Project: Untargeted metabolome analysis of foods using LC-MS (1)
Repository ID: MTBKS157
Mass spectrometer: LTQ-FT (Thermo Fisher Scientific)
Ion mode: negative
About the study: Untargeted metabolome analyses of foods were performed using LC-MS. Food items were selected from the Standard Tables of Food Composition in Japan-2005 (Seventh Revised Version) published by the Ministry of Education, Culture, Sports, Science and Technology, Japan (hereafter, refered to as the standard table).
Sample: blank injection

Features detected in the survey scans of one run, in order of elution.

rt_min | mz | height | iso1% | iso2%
102.52 | 631.535 | 1.7e3 | - | -
102.52 | 424.962 | 1.4e3 | - | -
102.52 | 765.575 | 1.2e3 | - | -
102.52 | 502.231 | 1.1e3 | - | -
102.52 | 539.272 | 1.1e3 | - | -
102.52 | 683.512 | 9.4e2 | - | -
102.52 | 343.213 | 7.6e2 | - | -
102.52 | 357.218 | 6.6e2 | - | -
102.57 | 721.494 | 1.9e3 | - | -
102.57 | 819.605 | 1.9e3 | 56 | -
102.57 | 781.552 | 1.7e3 | - | -
102.57 | 775.521 | 1.3e3 | - | -
102.57 | 687.470 | 1.0e3 | - | -
102.57 | 453.261 | 9.6e2 | - | -
102.57 | 753.503 | 9.5e2 | - | -
102.57 | 565.613 | 9.1e2 | - | -
102.57 | 728.472 | 9.0e2 | - | -
102.57 | 703.556 | 8.4e2 | - | -
102.57 | 785.510 | 8.3e2 | - | -
102.57 | 518.262 | 8.0e2 | - | -
102.61 | 703.483 | 2.0e3 | - | -
102.61 | 1019.821 | 1.7e3 | - | -
102.61 | 694.539 | 1.6e3 | - | -
102.61 | 739.524 | 1.5e3 | - | -
102.61 | 838.618 | 1.5e3 | - | -
102.61 | 361.278 | 1.5e3 | - | -
102.61 | 739.505 | 1.1e3 | - | -
102.61 | 516.727 | 1.1e3 | - | -
102.61 | 517.595 | 1.0e3 | - | -
102.61 | 897.583 | 9.4e2 | - | -
102.61 | 421.246 | 9.1e2 | - | -
102.61 | 313.164 | 8.0e2 | - | -
102.61 | 701.451 | 6.1e2 | - | -
102.66 | 735.565 | 1.9e3 | - | -
102.66 | 703.575 | 1.4e3 | - | -
102.66 | 593.356 | 1.0e3 | - | -
102.66 | 701.523 | 1.0e3 | - | -
102.66 | 703.503 | 8.4e2 | - | -
102.66 | 443.234 | 8.1e2 | - | -
102.66 | 410.266 | 7.7e2 | - | -
102.70 | 502.214 | 2.0e3 | - | -
102.70 | 721.131 | 1.7e3 | 42 | -
102.70 | 329.252 | 1.5e3 | - | -
102.70 | 519.241 | 1.4e3 | - | -
102.70 | 475.329 | 1.0e3 | - | -
102.70 | 780.463 | 9.7e2 | - | -
102.70 | 790.492 | 9.7e2 | - | -
102.70 | 691.465 | 6.4e2 | - | -
102.75 | 295.228 | 1.8e3 | - | -
102.75 | 669.533 | 1.1e3 | - | -
102.75 | 576.322 | 9.0e2 | - | -
102.79 | 643.320 | 2.1e3 | - | -
102.79 | 689.576 | 1.3e3 | - | -
102.79 | 424.935 | 1.2e3 | - | -
102.79 | 527.074 | 8.9e2 | - | -
102.84 | 496.351 | 1.7e3 | - | -
102.84 | 255.197 | 1.1e3 | - | -
102.84 | 455.375 | 9.7e2 | - | -
102.84 | 475.233 | 8.9e2 | - | -
102.88 | 369.302 | 1.1e3 | - | -
102.88 | 615.448 | 1.1e3 | - | -
102.88 | 481.391 | 1.0e3 | - | -
102.88 | 687.543 | 9.7e2 | - | -
102.88 | 657.282 | 9.4e2 | - | -
102.88 | 692.522 | 8.5e2 | - | -
102.88 | 329.234 | 8.3e2 | - | -
102.88 | 854.491 | 8.0e2 | - | -
102.88 | 502.288 | 8.0e2 | - | -
102.88 | 285.207 | 7.8e2 | - | -
102.88 | 822.463 | 7.5e2 | - | -
102.88 | 697.491 | 6.2e2 | - | -
102.93 | 541.252 | 1.6e3 | - | -
102.93 | 825.524 | 1.4e3 | - | -
102.93 | 469.390 | 7.6e2 | - | -
102.97 | 748.149 | 1.5e3 | - | -
102.97 | 521.334 | 1.2e3 | - | -
102.97 | 843.536 | 1.1e3 | - | -
102.97 | 477.212 | 1.0e3 | - | -
102.97 | 839.489 | 1.0e3 | - | -
102.97 | 409.273 | 9.7e2 | - | -
103.02 | 780.521 | 1.1e3 | - | -
103.02 | 498.347 | 8.5e2 | - | -
103.02 | 472.277 | 8.3e2 | - | -
103.02 | 269.176 | 6.8e2 | - | -
103.02 | 380.978 | 5.5e2 | - | -
103.07 | 424.963 | 1.9e3 | - | -
103.07 | 655.553 | 1.7e3 | - | -
103.07 | 394.609 | 1.7e3 | - | -
103.07 | 471.334 | 1.4e3 | - | -
103.07 | 502.230 | 1.2e3 | - | -
103.07 | 448.301 | 1.1e3 | - | -
103.07 | 477.326 | 8.9e2 | - | -
103.07 | 579.537 | 8.9e2 | - | -
103.07 | 443.302 | 7.4e2 | - | -
103.11 | 424.957 | 2.0e3 | - | -
103.11 | 779.537 | 1.6e3 | 63 | -
103.11 | 566.347 | 1.0e3 | - | -
103.11 | 521.260 | 1.0e3 | - | -
103.11 | 734.535 | 9.2e2 | - | -
103.11 | 435.261 | 9.2e2 | - | -
